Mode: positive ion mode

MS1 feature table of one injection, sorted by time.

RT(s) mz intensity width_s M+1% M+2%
12 158.006 1.7e1 12 - -
14 128.955 4.3e1 22 - -
15 186.961 2.9e1 3 - -
15 145.933 2.6e1 8 - -
15 142.966 2.2e1 6 - -
15 118.947 1.6e1 18 - -
15 114.969 1.4e1 8 - -
19 145.937 2.9e1 6 - -
24 241.891 1.4e1 7 - -
26 186.962 3.0e1 4 - -
27 145.933 3.1e1 6 - -
29 186.959 3.3e1 3 - -
31 143.963 2.3e1 27 - -
32 186.963 2.9e1 14 17 -
35 107.957 1.5e1 4 - -
37 145.936 2.8e1 13 - -
37 128.956 4.4e1 12 - -
41 146.170 5.9e1 6 - -
42 117.950 4.7e1 4 - -
42 105.008 4.3e1 3 - -
42 985.809 2.8e1 3 - -
43 869.843 5.8e1 3 - -
43 870.827 5.7e1 4 79 -
43 727.860 4.8e1 3 - -
43 497.917 4.8e1 4 - -
43 446.833 4.5e1 3 - -
43 753.870 4.1e1 3 - -
43 123.044 4.1e1 5 - -
43 115.994 4.1e1 4 - -
43 841.845 3.5e1 3 - -
43 816.789 3.2e1 3 - -
43 683.840 3.1e1 4 - -
43 263.939 3.0e1 3 - -
43 681.836 2.8e1 3 - -
43 828.316 1.8e1 2 - -
43 800.798 1.5e1 4 - -
43 944.772 1.5e1 3 - -
43 358.856 1.4e1 3 - -
43 925.828 1.4e1 4 - -
43 411.930 6.5e1 4 - -
43 452.907 6.4e1 3 49 56
43 498.912 6.2e1 4 - -
43 445.837 5.8e1 3 - -
43 754.867 5.8e1 3 - -
43 327.901 5.7e1 4 - -
43 100.028 5.6e1 4 - -
43 450.903 5.6e1 3 - -
43 442.881 5.3e1 4 - -
43 757.839 5.1e1 3 - -
43 900.798 4.6e1 3 87 -
43 475.784 4.5e1 4 34 -
43 483.857 4.5e1 4 - -
43 728.852 4.1e1 4 - -
43 941.785 3.5e1 3 - -
43 367.882 3.4e1 2 - -
43 726.875 3.4e1 4 - -
43 153.038 2.5e1 4 - -
43 514.816 2.5e1 4 - -
43 569.840 2.3e1 4 - -
43 1129.774 2.3e1 3 - -
43 336.928 2.1e1 4 - -
43 866.837 2.0e1 3 - -
43 329.898 2.0e1 4 - -
43 1057.282 1.8e1 3 107 -
43 113.971 1.8e1 4 - -
43 885.807 1.7e1 3 - -
43 855.826 1.4e1 3 - -
44 785.833 6.3e1 3 - -
44 784.826 5.2e1 3 - -
44 584.897 5.2e1 3 - -
44 481.861 5.1e1 5 - -
44 615.861 5.0e1 4 - -
44 301.905 4.6e1 4 - -
44 704.801 4.2e1 3 - -
44 133.004 4.1e1 4 - -
44 616.865 3.5e1 3 - -
44 451.912 3.5e1 3 - -
44 152.041 3.3e1 4 - -
44 512.823 3.2e1 4 - -
44 130.023 3.1e1 4 - -
44 684.836 3.0e1 2 - -
44 930.783 3.0e1 2 - -
44 354.943 2.8e1 3 - -
44 110.313 2.6e1 3 - -
44 560.830 2.4e1 3 - -
44 156.019 2.3e1 3 - -
44 265.938 2.1e1 3 - -
44 1099.793 2.1e1 3 - -
44 899.306 2.0e1 3 170 -
44 796.833 1.5e1 3 - -
44 900.286 1.4e1 4 - -
44 285.900 3.8e1 3 - -
44 271.947 3.5e1 3 - -
44 568.859 2.7e1 3 - -
44 297.951 2.6e1 4 - -
44 222.912 2.4e1 3 - -
44 468.924 2.2e1 3 - -
45 129.029 4.0e1 5 - -
48 890.524 6.5e1 2 - -
51 134.050 6.6e1 9 - -
51 221.034 2.1e1 4 - -
51 120.070 4.6e1 4 - -
51 252.984 4.4e1 3 - -
52 118.090 4.3e1 3 - -
53 439.149 5.9e1 2 - -
53 277.038 2.3e1 3 - -
54 159.057 3.7e1 2 - -
55 1189.448 5.4e1 3 - -
55 1048.294 4.3e1 2 - -
56 337.095 6.5e1 2 - -
56 146.097 6.5e1 3 - -
56 152.062 4.5e1 2 - -
56 271.088 3.8e1 3 - -
56 576.109 3.5e1 4 - -
56 558.091 3.1e1 5 - -
56 115.042 2.7e1 4 - -
56 308.093 2.7e1 3 - -
56 174.084 4.8e1 4 - -
56 381.552 3.9e1 3 - -
56 133.063 2.2e1 4 - -
56 106.053 1.8e1 5 - -
57 1201.252 5.7e1 4 - -
57 265.022 4.6e1 5 - -
57 837.148 4.4e1 3 - -
57 509.037 2.3e1 3 - -
58 241.163 5.7e1 2 - -
58 805.183 3.1e1 4 - -
58 607.105 4.1e1 3 - -
58 448.170 2.1e1 4 - -
59 519.011 3.8e1 3 - -
60 293.067 3.2e1 3 - -
61 123.047 2.8e1 3 - -
61 174.892 2.3e1 6 - -
61 105.115 1.7e1 8 - -
62 231.000 2.1e1 6 - -
62 476.172 3.2e1 6 - -
62 837.126 2.4e1 5 - -
62 652.923 1.4e1 4 - -
63 396.040 4.9e1 13 - -
63 495.022 3.9e1 7 - -
63 348.069 2.8e1 4 - -
63 499.115 2.2e1 6 - -
63 397.052 2.3e1 6 - -
63 739.162 2.1e1 5 - -
63 576.111 2.1e1 5 - -
63 368.006 1.4e1 5 - -
64 490.190 3.4e1 6 - -
64 531.065 2.6e1 10 - -
64 325.115 2.0e1 4 - -
64 275.996 3.4e1 11 - -
65 335.067 1.9e1 5 - -
66 113.969 2.2e1 10 - -
66 215.023 1.8e1 5 - -
67 277.975 4.5e1 6 - -
67 113.965 1.4e1 6 - -
67 348.084 2.1e1 3 - -
67 118.093 1.8e1 3 - -
68 134.046 1.4e1 4 - -
68 322.972 2.4e1 5 - -
69 205.956 2.0e1 10 - -
70 157.016 2.7e1 14 - -
70 334.974 1.4e1 7 - -
70 233.005 1.4e1 4 - -
70 123.046 3.7e1 4 - -
70 157.019 3.5e1 23 - -
70 348.075 1.6e1 3 - -
71 230.994 3.7e1 3 - -
71 335.983 3.4e1 4 - -
71 139.042 2.3e1 6 - -
72 115.043 2.0e1 5 - -
72 175.027 1.5e1 3 - -
72 543.145 3.8e1 5 - -
72 139.008 3.1e1 7 - -
72 150.064 1.7e1 4 - -
73 129.022 3.4e1 13 - -
73 134.050 2.0e1 11 - -
73 268.949 1.7e1 5 - -
73 265.019 1.6e1 8 - -
73 325.050 4.2e1 6 - -
74 382.089 3.2e1 7 - -
74 147.083 2.3e1 5 - -
74 158.966 1.4e1 5 - -
76 141.962 2.8e1 8 - -
77 174.079 2.2e1 6 - -
78 174.084 2.2e1 5 - -
78 396.033 2.5e1 4 - -
79 460.205 2.1e1 4 - -
79 219.102 4.1e1 3 - -
79 115.043 2.1e1 5 - -
79 233.119 2.0e1 3 - -
79 101.027 1.6e1 5 - -
79 127.042 1.5e1 8 - -
80 695.139 3.2e1 2 - -
80 124.049 2.1e1 5 - -
80 124.043 3.4e1 4 - -
80 386.034 2.6e1 2 - -
82 123.048 4.6e1 8 - -
83 134.045 1.9e1 6 - -
83 365.112 1.9e1 4 - -
83 128.953 1.4e1 7 - -
84 141.961 2.5e1 4 - -
84 123.051 6.2e1 10 - -
84 158.966 2.0e1 11 - -
84 148.067 1.9e1 5 - -
84 102.059 1.5e1 5 - -
85 104.057 3.3e1 3 - -
86 127.043 1.4e1 5 - -
86 269.975 1.8e1 3 - -
87 175.027 2.6e1 6 - -
89 544.081 1.6e1 4 - -
90 227.021 6.2e1 7 - -
90 143.038 5.1e1 7 - -
90 141.023 4.1e1 6 - -
90 228.047 2.4e1 6 - -
90 449.975 6.2e1 8 - -
90 450.988 5.0e1 5 - -
90 125.025 4.7e1 5 - -
90 405.989 4.5e1 5 - -
90 222.068 4.1e1 5 - -
90 421.017 2.9e1 5 - -
90 187.028 1.5e1 4 - -
91 201.960 2.0e1 4 - -
91 435.985 1.8e1 3 - -
91 113.028 5.5e1 8 - -
91 452.988 2.7e1 4 - -
92 442.988 2.0e1 6 - -
92 396.004 1.4e1 4 - -
92 111.011 5.8e1 6 - -
92 147.031 2.4e1 5 - -
92 322.004 2.3e1 5 - -
92 347.976 1.9e1 4 - -
93 157.017 4.9e1 5 - -
93 263.964 3.4e1 6 - -
93 147.035 2.9e1 6 - -
93 230.995 4.1e1 5 - -
93 335.956 3.8e1 5 - -
93 277.040 2.3e1 7 - -
93 287.984 2.0e1 5 - -
94 391.987 2.2e1 3 - -
94 338.195 1.4e1 3 - -
95 242.989 1.8e1 5 - -
96 229.161 4.1e1 8 - -
96 188.091 1.3e1 4 - -
96 141.962 4.0e1 7 - -
97 277.035 2.2e1 7 - -
97 130.968 2.0e1 6 - -
98 169.021 1.6e1 4 - -
98 673.182 2.3e1 5 - -
99 544.135 1.7e1 7 - -
99 121.070 1.5e1 4 - -
100 348.078 2.8e1 10 - -
100 228.972 3.6e1 7 - -
100 127.046 1.7e1 4 - -
101 128.956 2.9e1 25 - -
103 130.972 3.1e1 7 - -
106 147.047 2.7e1 3 - -
106 292.133 1.4e1 4 - -
107 124.052 3.9e1 7 - -
107 148.065 2.1e1 7 - -
108 385.091 5.5e1 3 - -
108 696.092 4.5e1 3 34 -
108 308.095 1.7e1 4 - -
108 538.135 3.6e1 3 - -
108 313.577 2.5e1 4 - -
108 337.092 1.7e1 3 - -
109 158.967 5.7e1 23 - -
109 816.284 2.6e1 3 - -
109 635.195 2.4e1 3 - -
109 360.143 1.3e1 8 - -
110 113.036 5.7e1 5 - -
110 420.185 1.5e1 3 - -
111 230.169 1.4e1 6 - -
112 205.040 6.1e1 5 - -
112 261.977 1.8e1 4 - -
112 289.979 4.2e1 4 - -
112 137.080 3.5e1 4 - -
112 119.053 3.5e1 4 - -
112 189.962 3.0e1 5 - -
112 275.019 2.6e1 5 - -
112 205.120 1.9e1 5 - -
112 524.199 1.7e1 4 - -
113 147.049 6.1e1 6 - -
113 666.076 4.4e1 4 - -
113 298.570 3.4e1 2 - -
113 407.999 3.2e1 4 - -
113 221.101 2.9e1 4 - -
113 409.092 2.1e1 4 - -
113 145.020 2.1e1 3 - -
113 213.988 2.0e1 5 - -
113 538.128 3.5e1 3 - -
113 247.140 2.8e1 5 - -
113 159.033 2.3e1 7 - -
113 667.101 2.2e1 8 - -
114 241.161 6.3e1 9 - -
114 219.142 2.8e1 7 - -
114 328.158 1.7e1 3 - -
114 189.129 2.4e1 2 - -
114 202.966 1.3e1 2 - -
115 170.047 6.5e1 4 - -
115 188.059 1.4e1 3 - -
116 145.017 1.8e1 6 - -
116 169.017 5.8e1 5 - -
117 462.259 2.4e1 4 - -
118 121.070 2.0e1 4 - -
118 260.166 4.5e1 7 - -
119 270.121 5.7e1 4 - -
119 247.130 2.9e1 5 - -
120 229.157 4.8e1 4 - -
120 702.139 1.7e1 3 - -
121 128.952 3.1e1 7 - -
121 258.146 2.7e1 2 - -
122 116.072 2.3e1 7 - -
123 385.259 1.7e1 3 - -
124 128.955 3.3e1 4 - -
124 186.081 2.2e1 4 - -
125 141.966 4.1e1 4 - -
125 158.967 6.5e1 5 - -
126 241.157 3.1e1 6 - -
126 130.968 3.1e1 8 - -
126 261.051 1.7e1 3 - -
126 113.967 4.7e1 21 - -
127 184.066 3.3e1 2 - -
128 320.178 1.4e1 4 - -
128 230.160 1.9e1 5 - -
129 141.963 4.9e1 33 - -
129 123.047 1.4e1 5 - -
129 114.973 1.4e1 5 - -
130 203.143 2.2e1 3 - -
130 478.118 3.4e1 3 - -
130 145.932 1.5e1 5 - -
131 481.113 2.3e1 6 - -
132 568.139 4.3e1 3 - -
132 128.956 3.9e1 22 - -
132 241.161 2.0e1 6 - -
132 120.082 1.6e1 3 - -
134 111.022 1.6e1 10 - -
135 158.007 1.7e1 9 - -
135 291.092 1.4e1 3 - -
135 203.142 5.9e1 4 - -
135 351.105 4.2e1 4 - -
136 151.099 2.7e1 4 - -
136 335.139 4.7e1 3 - -
136 323.069 2.0e1 4 - -
137 239.106 2.4e1 3 - -
137 356.025 2.4e1 4 - -
137 141.059 1.4e1 4 - -
138 140.053 1.7e1 3 - -
139 189.128 5.7e1 3 - -
140 388.226 3.6e1 4 - -
140 283.135 5.1e1 4 - -
140 286.142 2.1e1 4 - -
141 166.088 2.0e1 7 - -
141 179.052 1.7e1 4 - -
142 314.185 3.0e1 3 - -
144 215.140 2.3e1 5 - -
145 179.055 2.6e1 4 - -
145 215.145 2.4e1 12 - -
145 305.127 5.3e1 2 - -
145 321.096 4.7e1 4 - -
146 121.088 2.3e1 4 - -
146 376.170 1.5e1 6 - -
146 158.008 2.3e1 5 - -
147 169.053 5.4e1 5 - -
147 130.971 4.9e1 27 - -
147 187.068 3.0e1 6 - -
147 117.938 1.6e1 4 - -
147 115.966 1.4e1 4 - -
147 281.119 2.2e1 3 - -
149 288.202 2.9e1 4 - -
149 452.180 2.4e1 4 - -
149 443.169 1.5e1 4 - -
150 116.077 1.9e1 5 - -
150 233.987 2.5e1 3 - -
153 103.057 5.6e1 3 - -
153 149.063 5.1e1 4 - -
153 107.050 2.6e1 3 - -
153 452.172 2.3e1 5 - -
155 179.073 4.2e1 3 - -
155 434.169 5.4e1 6 - -
155 379.162 2.9e1 2 - -
156 745.383 3.6e1 6 - -
156 344.092 3.4e1 3 - -
156 434.161 5.0e1 5 - -
156 128.959 3.9e1 6 - -
157 158.008 2.0e1 9 - -
157 295.135 2.8e1 3 - -
157 206.051 2.8e1 4 - -
158 155.039 4.9e1 2 - -
158 111.025 2.0e1 5 - -
159 157.141 1.4e1 3 - -
159 261.048 5.1e1 3 - -
159 195.126 4.4e1 4 - -
159 141.964 3.8e1 19 - -
159 137.028 2.4e1 2 - -
160 382.176 4.8e1 3 - -
160 227.109 4.1e1 3 - -
160 171.069 3.5e1 3 - -
161 128.954 4.4e1 20 - -
162 221.126 6.5e1 3 - -
162 202.112 4.7e1 4 - -
